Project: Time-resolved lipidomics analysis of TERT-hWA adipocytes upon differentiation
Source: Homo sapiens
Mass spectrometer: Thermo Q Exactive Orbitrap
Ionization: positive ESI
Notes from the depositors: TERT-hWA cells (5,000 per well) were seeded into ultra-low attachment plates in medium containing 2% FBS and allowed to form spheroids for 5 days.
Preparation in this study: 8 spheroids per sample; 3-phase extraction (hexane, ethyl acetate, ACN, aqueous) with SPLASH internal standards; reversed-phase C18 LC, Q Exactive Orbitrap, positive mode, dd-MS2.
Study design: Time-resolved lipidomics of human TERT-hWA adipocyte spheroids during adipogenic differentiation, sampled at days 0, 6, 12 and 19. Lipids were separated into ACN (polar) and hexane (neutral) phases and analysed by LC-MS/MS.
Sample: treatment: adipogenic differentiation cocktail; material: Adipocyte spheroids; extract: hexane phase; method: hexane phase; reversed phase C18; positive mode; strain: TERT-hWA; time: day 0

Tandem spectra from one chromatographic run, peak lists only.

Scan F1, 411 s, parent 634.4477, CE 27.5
<peaks>
57.0708 : 15
66.0048 : 30
90.9771 : 17
97.0061 : 8
158.9645 : 31
193.8929 : 3
212.1904 : 3
226.9520 : 100
243.2538 : 3
290.7090 : 3
362.9284 : 3
403.1921 : 3
408.0024 : 3
487.3208 : 5
566.7000 : 3
589.3885 : 4
622.3943 : 3
628.4904 : 3
</peaks>

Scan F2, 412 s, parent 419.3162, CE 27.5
<peaks>
57.0708 : 43
71.0864 : 100
85.1019 : 56
97.0058 : 3
97.0090 : 3
127.1486 : 3
149.0237 : 81
164.9209 : 8
167.0343 : 7
191.0709 : 11
209.0813 : 18
224.8761 : 3
</peaks>

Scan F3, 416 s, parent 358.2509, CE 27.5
<peaks>
50.0784 : 8
56.0762 : 9
91.0550 : 98
96.9225 : 8
97.0056 : 16
97.0085 : 21
98.9847 : 11
126.1484 : 10
142.9865 : 8
149.0236 : 47
164.9208 : 100
209.0811 : 14
211.8638 : 9
215.0834 : 46
222.8799 : 43
264.3091 : 11
275.1407 : 21
</peaks>

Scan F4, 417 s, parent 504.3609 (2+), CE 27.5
<peaks>
96.9224 : 14
97.0080 : 26
164.9212 : 12
232.9081 : 81
291.1153 : 12
300.8962 : 90
347.1780 : 100
364.1751 : 8
392.2068 : 30
403.2401 : 60
407.2346 : 29
448.2703 : 14
459.3032 : 17
463.2971 : 19
553.8821 : 7
672.0278 : 6
827.5216 : 7
929.7913 : 6
</peaks>

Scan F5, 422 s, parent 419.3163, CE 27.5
<peaks>
53.0031 : 2
57.0708 : 39
71.0864 : 100
80.9487 : 4
85.1019 : 46
97.0059 : 5
97.0091 : 4
149.0237 : 81
164.9212 : 8
167.0345 : 8
191.0706 : 15
208.8914 : 2
209.0816 : 15
222.8796 : 3
224.8767 : 5
252.7826 : 2
307.1095 : 2
</peaks>

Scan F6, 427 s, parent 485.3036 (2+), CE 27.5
<peaks>
80.9486 : 49
81.6806 : 29
97.0080 : 74
100.9348 : 27
117.8025 : 24
142.6964 : 25
164.9211 : 66
216.9230 : 29
222.8799 : 100
227.0000 : 29
232.9081 : 37
280.8384 : 33
290.8661 : 33
335.0811 : 26
586.5228 : 27
642.4045 : 33
691.3440 : 29
818.8775 : 29
</peaks>

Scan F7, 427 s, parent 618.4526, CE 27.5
<peaks>
57.0707 : 47
74.0971 : 26
80.9487 : 24
97.0078 : 52
191.1965 : 20
226.9516 : 39
249.2559 : 17
293.0810 : 25
311.1651 : 19
349.1442 : 30
356.9524 : 23
405.2063 : 100
461.2698 : 24
521.0482 : 22
544.8141 : 19
571.3212 : 19
573.3956 : 51
</peaks>

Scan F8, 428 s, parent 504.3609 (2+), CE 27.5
<peaks>
96.9224 : 17
97.0066 : 23
164.9208 : 26
232.8970 : 18
232.9081 : 98
242.9265 : 7
291.1150 : 9
300.8960 : 100
347.1778 : 68
368.8832 : 16
392.2068 : 13
403.2413 : 47
407.2357 : 13
448.2701 : 8
459.3014 : 8
463.2979 : 18
724.3027 : 7
995.5876 : 7
</peaks>

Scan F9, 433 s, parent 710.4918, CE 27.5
<peaks>
66.0738 : 3
66.0757 : 11
71.9339 : 3
71.9361 : 4
97.0065 : 4
479.2348 : 4
535.2991 : 31
591.3611 : 57
647.3685 : 2
647.4239 : 100
</peaks>

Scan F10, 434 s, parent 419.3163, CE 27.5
<peaks>
53.0031 : 3
57.0708 : 50
71.0864 : 100
85.1019 : 57
89.0849 : 3
90.9776 : 4
97.0080 : 12
101.9560 : 3
147.9984 : 4
149.0238 : 70
164.9210 : 14
167.0342 : 5
191.0709 : 9
209.0812 : 18
222.8792 : 6
224.8761 : 5
293.1025 : 3
387.2679 : 3
</peaks>

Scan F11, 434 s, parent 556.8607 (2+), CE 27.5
<peaks>
80.9486 : 16
89.0604 : 24
90.9772 : 22
97.0080 : 8
97.2241 : 2
121.0653 : 2
133.0863 : 26
155.4436 : 2
158.9644 : 31
177.1126 : 8
198.9572 : 5
216.9232 : 95
226.9519 : 100
253.6946 : 2
327.2025 : 2
371.2294 : 2
445.2370 : 4
501.3013 : 13
</peaks>

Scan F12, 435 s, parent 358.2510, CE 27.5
<peaks>
90.9773 : 15
91.0550 : 100
97.0071 : 78
98.9845 : 11
149.0238 : 52
149.9241 : 10
157.9858 : 10
159.0203 : 14
164.9207 : 88
168.0234 : 10
209.0808 : 15
215.0839 : 44
222.8794 : 61
232.9083 : 19
240.2579 : 12
251.7189 : 11
275.1416 : 11
290.0237 : 11
</peaks>

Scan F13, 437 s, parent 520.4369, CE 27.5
<peaks>
54.0145 : 3
74.0973 : 100
88.1126 : 3
89.0604 : 5
89.0688 : 3
97.0073 : 22
102.1285 : 4
128.9539 : 4
140.1448 : 3
214.0083 : 4
229.8736 : 5
355.7375 : 3
365.3949 : 3
410.0341 : 4
423.2285 : 3
514.3470 : 3
</peaks>

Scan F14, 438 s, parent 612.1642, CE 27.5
<peaks>
50.0383 : 7
66.0202 : 67
66.0221 : 21
97.0058 : 16
97.0090 : 17
128.9539 : 9
223.0642 : 56
225.0438 : 19
281.0512 : 12
285.0103 : 11
287.2596 : 8
297.0822 : 9
299.0621 : 100
341.1086 : 9
355.0708 : 94
415.1272 : 13
440.7229 : 9
564.4303 : 10
</peaks>

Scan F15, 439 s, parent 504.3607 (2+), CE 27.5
<peaks>
94.2212 : 6
96.9223 : 10
97.0062 : 24
97.0095 : 11
106.9508 : 7
164.9208 : 21
232.9083 : 100
291.1161 : 6
300.8961 : 90
330.7868 : 6
347.1776 : 63
403.2411 : 27
407.2356 : 19
459.3006 : 8
463.2978 : 12
630.5330 : 6
905.8196 : 6
962.7094 : 6
</peaks>

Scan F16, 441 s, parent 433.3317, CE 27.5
<peaks>
57.0708 : 57
71.0864 : 100
85.1019 : 79
90.9773 : 13
97.0058 : 9
97.0091 : 6
133.0864 : 5
149.0238 : 88
158.9642 : 7
164.9207 : 5
167.0339 : 5
191.0709 : 10
209.0813 : 20
223.0004 : 4
306.8528 : 6
340.1854 : 4
411.3084 : 4
433.3292 : 92
</peaks>

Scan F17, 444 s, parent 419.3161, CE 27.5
<peaks>
57.0708 : 50
71.0864 : 100
80.9486 : 6
85.1019 : 54
97.0058 : 6
97.0085 : 7
123.9380 : 4
149.0237 : 75
164.9207 : 20
167.0347 : 6
191.0708 : 10
209.0808 : 19
222.8794 : 6
224.8764 : 7
334.1821 : 5
355.2170 : 4
375.8354 : 5
411.7132 : 5
</peaks>

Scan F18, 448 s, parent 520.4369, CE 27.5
<peaks>
58.0653 : 2
71.0880 : 2
72.8867 : 2
74.0972 : 100
88.9464 : 2
88.9493 : 2
89.0604 : 2
97.0080 : 7
192.7978 : 2
248.8820 : 4
342.7558 : 3
419.9576 : 3
</peaks>

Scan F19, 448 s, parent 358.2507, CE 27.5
<peaks>
72.9900 : 7
91.0548 : 90
97.0066 : 14
97.0093 : 9
149.0239 : 41
164.9209 : 100
205.0860 : 9
209.0816 : 9
215.0836 : 33
222.8795 : 44
232.9084 : 19
275.1412 : 20
288.2582 : 8
293.1203 : 9
306.0294 : 8
</peaks>

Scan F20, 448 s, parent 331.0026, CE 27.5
<peaks>
80.9486 : 7
97.0061 : 4
98.9848 : 100
100.9890 : 3
116.9952 : 2
159.0421 : 27
174.9926 : 5
176.9895 : 10
237.0468 : 3
</peaks>

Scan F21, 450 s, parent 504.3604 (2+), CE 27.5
<peaks>
96.9224 : 7
97.0071 : 33
115.7904 : 6
136.1926 : 6
164.9211 : 16
232.9084 : 100
300.8961 : 86
347.1779 : 65
392.2082 : 9
402.8342 : 6
403.2405 : 26
407.2348 : 12
459.3036 : 10
463.2989 : 11
547.3537 : 6
602.4973 : 6
605.6894 : 7
800.8498 : 6
</peaks>

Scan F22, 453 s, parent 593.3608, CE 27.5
<peaks>
66.0121 : 2
66.0140 : 16
97.0068 : 5
536.2909 : 100
537.2988 : 72
577.3172 : 2
578.3244 : 5
593.3604 : 6
</peaks>

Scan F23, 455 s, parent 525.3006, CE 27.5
<peaks>
97.0072 : 2
125.9022 : 1
164.9213 : 1
195.8859 : 1
326.7812 : 1
525.3012 : 100
</peaks>

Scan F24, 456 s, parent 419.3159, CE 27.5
<peaks>
57.0708 : 42
58.0613 : 3
66.0130 : 45
71.0864 : 100
85.1019 : 60
96.9765 : 4
97.0068 : 17
149.0238 : 57
155.1734 : 4
164.9210 : 14
167.0345 : 7
175.9786 : 4
209.0815 : 16
222.8797 : 6
224.8767 : 6
232.9082 : 5
307.1115 : 4
</peaks>

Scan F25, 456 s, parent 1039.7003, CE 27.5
<peaks>
97.0055 : 2
97.0089 : 3
226.9519 : 3
329.1729 : 3
469.3298 : 100
536.2909 : 10
537.2986 : 11
593.3607 : 3
</peaks>

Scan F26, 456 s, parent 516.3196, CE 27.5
<peaks>
57.0708 : 100
58.0741 : 14
90.9773 : 17
97.0076 : 10
107.9673 : 7
128.9540 : 8
158.9645 : 20
226.9521 : 15
243.9421 : 11
291.0657 : 9
292.0695 : 13
347.1281 : 28
348.1315 : 37
403.1909 : 24
404.1944 : 75
459.2526 : 6
460.2576 : 73
516.3215 : 23
</peaks>

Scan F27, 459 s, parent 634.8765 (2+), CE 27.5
<peaks>
90.9772 : 11
97.0066 : 5
158.9644 : 22
226.9520 : 100
294.9391 : 4
341.2107 : 2
362.9264 : 5
</peaks>

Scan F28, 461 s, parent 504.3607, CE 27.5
<peaks>
62.0044 : 7
68.1011 : 7
92.9174 : 6
96.9223 : 15
97.0067 : 30
149.9790 : 6
164.9211 : 21
196.8661 : 6
202.9560 : 6
232.9083 : 100
269.9895 : 7
291.1154 : 9
300.8958 : 62
347.1775 : 64
403.2414 : 14
407.2356 : 14
463.3024 : 7
502.5888 : 7
</peaks>

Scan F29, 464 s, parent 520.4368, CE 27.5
<peaks>
60.0815 : 5
71.9967 : 2
74.0972 : 100
79.0854 : 2
97.0066 : 5
102.1283 : 3
128.9543 : 3
133.0865 : 3
164.9205 : 3
174.8882 : 2
187.7736 : 3
214.0748 : 2
302.2156 : 3
315.0587 : 2
322.3228 : 3
354.3919 : 2
444.0013 : 3
455.2445 : 3
</peaks>

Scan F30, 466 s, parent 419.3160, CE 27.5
<peaks>
57.0708 : 51
61.9194 : 5
71.0863 : 100
85.1019 : 58
97.0057 : 18
97.0090 : 10
102.9853 : 7
114.0099 : 5
117.0203 : 5
120.9959 : 14
149.0234 : 66
159.1770 : 5
164.9208 : 11
168.9826 : 5
185.9558 : 5
191.0707 : 7
209.0812 : 20
235.0578 : 5
</peaks>

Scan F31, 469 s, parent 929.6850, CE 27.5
<peaks>
66.0041 : 7
66.0060 : 14
90.9774 : 3
97.0061 : 3
97.0091 : 4
171.0056 : 3
189.0166 : 3
226.9517 : 3
329.1728 : 17
341.8819 : 2
469.3300 : 100
469.3641 : 4
483.3102 : 3
483.3457 : 99
</peaks>

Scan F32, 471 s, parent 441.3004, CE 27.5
<peaks>
57.0708 : 2
90.9773 : 13
97.0084 : 11
122.9074 : 2
130.8937 : 3
157.0727 : 2
158.9648 : 5
176.1063 : 2
315.1589 : 3
338.3422 : 3
395.2963 : 16
423.2574 : 3
441.3008 : 100
</peaks>

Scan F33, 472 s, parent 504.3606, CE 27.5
<peaks>
76.0694 : 6
96.9224 : 14
97.0059 : 14
116.0559 : 6
164.9210 : 24
176.8542 : 5
232.9083 : 100
252.9019 : 6
291.1152 : 10
300.8961 : 48
344.0315 : 5
347.1775 : 51
393.3491 : 6
402.4810 : 7
403.2410 : 13
407.2352 : 10
420.3967 : 6
448.2575 : 9
</peaks>

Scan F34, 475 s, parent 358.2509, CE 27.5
<peaks>
91.0549 : 100
92.0229 : 10
97.0072 : 28
124.1114 : 8
149.0235 : 43
164.9210 : 96
215.0837 : 45
221.2415 : 9
222.8798 : 46
232.9086 : 18
271.1480 : 11
275.1412 : 13
297.1217 : 9
316.2170 : 8
</peaks>

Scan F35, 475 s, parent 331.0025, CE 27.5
<peaks>
80.9485 : 6
97.0077 : 4
98.9848 : 100
100.9891 : 3
116.9951 : 4
159.0421 : 27
174.9927 : 8
176.9896 : 14
215.0834 : 2
216.0870 : 2
237.0475 : 3
252.9982 : 2
</peaks>

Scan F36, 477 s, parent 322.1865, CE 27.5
<peaks>
51.9202 : 28
85.1022 : 37
89.0603 : 52
95.0858 : 30
97.0072 : 100
110.0737 : 32
128.9539 : 54
129.0550 : 34
157.0499 : 54
158.9026 : 32
161.0808 : 31
187.0967 : 46
277.1875 : 32
278.7495 : 31
</peaks>

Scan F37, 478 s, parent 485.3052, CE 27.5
<peaks>
85.1215 : 48
97.0077 : 100
116.1560 : 37
116.8599 : 42
128.9544 : 54
133.0866 : 54
148.0589 : 39
162.0881 : 43
164.9209 : 91
222.8802 : 91
237.8164 : 39
269.9260 : 41
296.2630 : 44
334.6769 : 42
</peaks>

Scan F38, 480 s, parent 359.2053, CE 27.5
<peaks>
57.9009 : 3
66.0213 : 39
79.0997 : 4
80.9486 : 5
91.0550 : 6
94.1099 : 3
96.9224 : 10
97.0060 : 10
105.1036 : 3
107.1375 : 3
164.9209 : 100
179.9489 : 3
190.9613 : 3
211.1804 : 4
222.8796 : 60
232.9084 : 14
249.0302 : 3
302.1780 : 3
</peaks>

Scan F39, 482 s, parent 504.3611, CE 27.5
<peaks>
89.0691 : 6
96.9225 : 15
97.0061 : 13
97.0088 : 9
120.8380 : 6
120.9036 : 6
143.1859 : 7
164.9207 : 34
165.2029 : 7
195.7990 : 6
232.9084 : 100
263.0413 : 6
291.1150 : 9
300.8962 : 65
347.1773 : 41
403.2408 : 15
407.2360 : 11
</peaks>

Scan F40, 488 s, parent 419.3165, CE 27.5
<peaks>
57.0708 : 59
71.0864 : 100
80.9487 : 7
85.1019 : 66
97.0072 : 16
120.9958 : 12
140.8682 : 5
149.0236 : 74
164.9207 : 31
167.0341 : 6
176.8488 : 6
191.0707 : 15
209.0812 : 12
222.8805 : 9
224.8764 : 8
251.0477 : 8
300.8248 : 6
305.3384 : 6
</peaks>

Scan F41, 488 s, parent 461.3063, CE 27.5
<peaks>
57.0708 : 88
71.0863 : 93
85.1019 : 100
97.0069 : 4
99.1174 : 11
149.0236 : 51
167.0344 : 4
191.0706 : 7
209.0812 : 11
405.2427 : 4
461.3059 : 61
</peaks>

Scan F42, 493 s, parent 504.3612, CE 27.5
<peaks>
64.8842 : 8
64.8868 : 9
96.9225 : 17
97.0068 : 26
111.9271 : 11
164.9209 : 55
184.0598 : 10
224.1446 : 9
232.8965 : 17
232.9080 : 100
300.8961 : 65
323.8657 : 10
347.1783 : 86
403.2405 : 31
407.2348 : 13
</peaks>

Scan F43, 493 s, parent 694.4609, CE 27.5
<peaks>
90.9773 : 13
97.0060 : 17
97.0091 : 13
147.0811 : 11
158.9646 : 19
218.9199 : 45
226.9521 : 69
415.2037 : 36
471.2667 : 9
491.2360 : 39
509.2459 : 39
547.2992 : 41
565.3096 : 100
603.3605 : 34
621.3712 : 87
655.0424 : 9
659.4225 : 23
677.4349 : 32
</peaks>

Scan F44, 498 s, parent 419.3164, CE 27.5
<peaks>
57.0708 : 36
65.9433 : 66
71.0864 : 100
80.9487 : 7
85.1019 : 45
97.0063 : 14
120.9960 : 5
147.9987 : 9
149.0237 : 49
164.9211 : 17
167.0346 : 5
191.0703 : 8
209.0814 : 12
224.8766 : 7
232.9079 : 6
291.0680 : 5
319.2861 : 5
373.4330 : 5
</peaks>

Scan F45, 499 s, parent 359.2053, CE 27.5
<peaks>
53.0790 : 3
75.0122 : 3
83.0863 : 4
91.0549 : 5
96.9224 : 6
97.0078 : 10
160.0249 : 3
164.9210 : 100
222.8795 : 56
232.9085 : 16
256.2949 : 4
</peaks>

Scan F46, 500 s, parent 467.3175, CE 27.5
<peaks>
51.9228 : 4
51.9240 : 4
80.9486 : 9
90.9025 : 3
90.9773 : 5
97.0050 : 6
97.0085 : 13
135.0033 : 4
161.9299 : 4
207.9916 : 4
209.0490 : 4
219.7527 : 4
239.9576 : 3
271.1875 : 3
377.1990 : 4
388.7846 : 4
411.6636 : 4
467.3181 : 100
</peaks>

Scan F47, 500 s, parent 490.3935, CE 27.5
<peaks>
74.9689 : 10
80.9487 : 18
82.9457 : 68
90.9774 : 83
97.0082 : 37
158.9644 : 70
218.9203 : 91
226.9520 : 100
266.8716 : 10
291.1355 : 11
293.3624 : 11
297.0750 : 10
301.9091 : 10
306.8527 : 23
345.9617 : 10
361.6976 : 10
469.6583 : 10
471.3370 : 11
</peaks>

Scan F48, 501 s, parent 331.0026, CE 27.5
<peaks>
80.9485 : 8
97.0056 : 3
97.0086 : 3
98.9848 : 100
116.9952 : 2
159.0211 : 2
159.0420 : 27
174.9927 : 4
176.9895 : 9
204.9133 : 3
215.0835 : 3
237.0473 : 3
</peaks>

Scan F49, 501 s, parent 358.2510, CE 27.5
<peaks>
68.9310 : 9
91.0549 : 100
96.9220 : 10
97.0054 : 12
97.0082 : 25
98.9849 : 10
111.9316 : 9
142.1272 : 9
149.0236 : 44
157.8237 : 9
159.0209 : 15
164.9209 : 74
175.0161 : 10
215.0835 : 29
222.8798 : 37
275.1414 : 17
294.8747 : 11
355.1938 : 10
</peaks>

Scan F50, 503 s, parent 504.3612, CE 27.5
<peaks>
66.0060 : 70
96.9223 : 11
97.0072 : 24
99.9592 : 5
113.0001 : 5
164.9211 : 28
207.2195 : 6
232.9083 : 100
247.8491 : 6
259.1725 : 6
291.1154 : 10
300.8963 : 46
347.1780 : 35
403.2404 : 12
407.2366 : 13
417.6594 : 7
445.0491 : 6
487.1562 : 5
</peaks>

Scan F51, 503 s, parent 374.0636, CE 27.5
<peaks>
64.0301 : 34
72.0622 : 28
97.0067 : 68
98.9848 : 100
111.0369 : 32
120.9340 : 27
174.9928 : 56
235.0502 : 37
304.0171 : 34
321.0348 : 31
</peaks>

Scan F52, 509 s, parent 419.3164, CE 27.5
<peaks>
57.0708 : 49
59.0501 : 5
71.0864 : 100
80.9485 : 4
85.1019 : 39
90.9773 : 5
97.0072 : 17
106.9380 : 5
149.0236 : 57
164.9208 : 15
176.1562 : 5
189.1648 : 4
191.0706 : 9
209.0812 : 12
222.8792 : 5
224.8764 : 7
251.0487 : 5
389.6707 : 5
</peaks>

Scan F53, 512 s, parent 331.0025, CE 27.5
<peaks>
80.9486 : 7
97.0066 : 4
98.9848 : 100
100.9890 : 4
159.0212 : 2
159.0420 : 29
164.9215 : 3
174.9924 : 6
176.9896 : 13
204.9135 : 3
215.0838 : 3
</peaks>

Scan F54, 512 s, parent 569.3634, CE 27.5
<peaks>
57.8898 : 5
80.9485 : 5
97.0068 : 16
103.1365 : 4
119.0413 : 4
144.9030 : 6
158.9642 : 13
174.8478 : 6
192.1852 : 6
246.0056 : 5
290.8670 : 5
293.1856 : 4
390.2989 : 5
411.7831 : 5
500.3429 : 5
513.3367 : 6
527.8602 : 5
569.3593 : 100
</peaks>

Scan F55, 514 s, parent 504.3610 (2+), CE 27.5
<peaks>
96.9224 : 7
97.0084 : 15
164.9211 : 12
171.1020 : 4
214.8868 : 4
223.5271 : 4
232.8972 : 14
232.9084 : 100
242.9270 : 5
263.0206 : 5
300.8958 : 81
347.1775 : 31
368.8830 : 14
403.2399 : 22
446.5987 : 5
459.3027 : 6
498.7073 : 5
614.9808 : 6
</peaks>

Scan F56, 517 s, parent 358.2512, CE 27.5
<peaks>
66.0203 : 100
87.0451 : 9
91.0549 : 80
97.0057 : 16
97.0088 : 21
102.1286 : 9
138.9859 : 9
149.0238 : 40
156.1440 : 8
159.0210 : 11
164.9209 : 71
175.0155 : 14
215.0835 : 54
222.8798 : 36
253.3180 : 10
275.1406 : 17
275.7263 : 9
344.3320 : 10
</peaks>

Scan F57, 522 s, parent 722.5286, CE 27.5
<peaks>
69.0436 : 2
69.0453 : 3
97.0085 : 10
128.9540 : 3
158.9646 : 2
216.9228 : 3
219.1749 : 21
229.2840 : 4
453.2210 : 10
509.2832 : 78
509.3217 : 3
565.3458 : 100
569.3405 : 5
621.4080 : 76
625.4028 : 5
677.4119 : 3
677.4699 : 42
681.4666 : 4
</peaks>

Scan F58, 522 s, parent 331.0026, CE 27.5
<peaks>
80.9486 : 5
90.9774 : 2
97.0067 : 9
98.9848 : 100
116.9953 : 4
159.0422 : 22
174.9926 : 7
176.9896 : 9
204.9134 : 3
237.0473 : 2
</peaks>

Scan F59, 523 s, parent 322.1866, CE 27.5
<peaks>
58.9516 : 25
71.0864 : 39
97.0068 : 100
99.8711 : 26
128.9538 : 34
157.0504 : 38
161.0611 : 31
163.1335 : 62
187.0974 : 94
229.1786 : 42
</peaks>

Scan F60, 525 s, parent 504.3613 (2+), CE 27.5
<peaks>
96.9225 : 17
97.0062 : 30
97.0096 : 8
164.9210 : 18
192.9789 : 6
229.7790 : 10
232.9082 : 100
300.8959 : 75
347.1785 : 27
403.2403 : 20
407.2368 : 7
452.1624 : 6
459.3022 : 6
463.2975 : 12
519.3610 : 7
577.6606 : 6
602.8401 : 6
730.0993 : 7
</peaks>

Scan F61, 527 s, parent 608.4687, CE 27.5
<peaks>
57.0708 : 10
90.9771 : 2
97.0056 : 8
97.0090 : 4
165.1276 : 3
246.8386 : 3
311.2610 : 3
386.2223 : 3
440.3987 : 3
460.3223 : 41
462.3377 : 6
463.4161 : 4
488.3528 : 18
506.3643 : 100
520.6896 : 2
548.4106 : 28
562.4289 : 3
580.4381 : 10
</peaks>

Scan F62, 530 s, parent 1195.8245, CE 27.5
<peaks>
219.1748 : 65
220.1782 : 14
415.1759 : 12
563.2289 : 100
564.2321 : 80
619.2914 : 44
620.2947 : 49
675.3542 : 40
676.3579 : 48
712.2864 : 9
729.2919 : 13
730.2957 : 15
731.4169 : 40
732.4199 : 60
787.4806 : 13
788.4824 : 18
844.5464 : 17
900.6084 : 21
</peaks>

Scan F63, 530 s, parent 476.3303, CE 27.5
<peaks>
54.0777 : 4
57.0707 : 4
71.0863 : 6
80.9485 : 4
91.8685 : 4
97.0065 : 25
120.8903 : 4
128.9539 : 8
132.9191 : 4
133.0860 : 6
164.9215 : 5
222.8793 : 9
291.1150 : 17
322.1581 : 4
347.1776 : 100
403.2397 : 24
407.2352 : 19
463.2986 : 13
</peaks>

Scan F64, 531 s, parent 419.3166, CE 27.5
<peaks>
57.0708 : 41
66.0096 : 40
66.0116 : 26
71.0863 : 100
85.1019 : 61
90.9774 : 8
92.8744 : 6
97.0062 : 17
97.0092 : 10
127.1307 : 6
149.0237 : 68
164.9207 : 20
167.0342 : 6
191.0706 : 12
209.0811 : 10
222.8791 : 8
224.8764 : 11
365.7192 : 8
</peaks>

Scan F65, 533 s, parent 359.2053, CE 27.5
<peaks>
66.0196 : 6
66.0214 : 36
80.9487 : 6
91.0548 : 6
92.0583 : 5
96.9226 : 5
97.0056 : 7
97.0085 : 9
164.9209 : 100
170.8119 : 3
222.8796 : 58
228.1059 : 3
232.9084 : 13
313.1452 : 4
</peaks>

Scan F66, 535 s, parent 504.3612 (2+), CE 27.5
<peaks>
96.9223 : 9
97.0060 : 17
97.0094 : 8
164.9210 : 15
165.6534 : 4
189.1588 : 5
229.7797 : 6
232.9084 : 100
242.9262 : 5
300.8962 : 77
347.1787 : 24
368.8842 : 6
403.2166 : 5
403.2394 : 23
407.2363 : 5
485.0269 : 4
710.7653 : 5
914.2866 : 5
</peaks>

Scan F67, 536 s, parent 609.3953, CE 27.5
<peaks>
54.0291 : 3
57.0708 : 4
65.9446 : 2
81.0774 : 2
83.9657 : 3
97.0070 : 14
104.9999 : 2
117.8978 : 3
156.1866 : 3
461.3265 : 4
495.3242 : 4
507.3679 : 12
553.3332 : 91
609.3951 : 100
</peaks>

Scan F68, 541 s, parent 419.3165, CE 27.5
<peaks>
57.0708 : 40
66.9618 : 5
71.0863 : 100
80.9486 : 8
85.1019 : 47
95.0800 : 6
97.0070 : 29
149.0236 : 73
164.9211 : 22
167.0342 : 7
191.0703 : 6
209.0815 : 12
222.8794 : 13
327.1312 : 5
</peaks>

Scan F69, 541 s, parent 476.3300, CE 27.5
<peaks>
76.9710 : 5
89.0604 : 6
90.9772 : 8
97.0066 : 16
128.9540 : 10
133.0864 : 15
151.0973 : 5
164.9208 : 9
202.7885 : 6
222.8791 : 7
272.9012 : 7
289.8653 : 6
291.1154 : 26
293.0125 : 5
347.1778 : 100
403.2398 : 33
407.2346 : 39
463.2987 : 13
</peaks>

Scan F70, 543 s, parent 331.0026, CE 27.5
<peaks>
80.9486 : 7
97.0081 : 8
98.9848 : 100
116.9953 : 3
159.0421 : 25
174.9925 : 6
176.9896 : 15
204.9131 : 3
216.0867 : 3
237.0473 : 2
</peaks>

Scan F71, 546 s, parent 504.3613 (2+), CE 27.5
<peaks>
89.0604 : 7
96.9224 : 16
97.0081 : 25
151.0967 : 18
164.9208 : 14
232.9082 : 100
242.9259 : 11
247.6827 : 6
300.8959 : 97
347.1775 : 39
351.8827 : 6
368.8822 : 8
403.2403 : 19
407.2360 : 7
434.9230 : 7
459.3038 : 12
848.9637 : 6
946.9492 : 7
</peaks>

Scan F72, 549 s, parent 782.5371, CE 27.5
<peaks>
60.0856 : 7
66.0813 : 100
73.9707 : 8
77.9858 : 7
90.9773 : 14
97.0070 : 31
147.9014 : 9
184.0739 : 92
222.9340 : 8
226.9519 : 14
253.1404 : 8
591.8547 : 10
</peaks>

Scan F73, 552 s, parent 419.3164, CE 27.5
<peaks>
57.0708 : 44
69.0380 : 5
71.0863 : 100
78.1063 : 5
85.1019 : 52
93.8593 : 5
97.0085 : 20
145.0569 : 5
147.9983 : 6
149.0237 : 53
164.9207 : 14
166.0926 : 6
167.0346 : 9
191.0708 : 8
209.0812 : 12
346.2821 : 5
</peaks>

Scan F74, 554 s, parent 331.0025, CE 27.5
<peaks>
80.9485 : 5
97.0072 : 8
98.9848 : 100
100.9889 : 3
116.9953 : 3
159.0420 : 25
174.9925 : 5
176.9896 : 12
204.9133 : 4
</peaks>
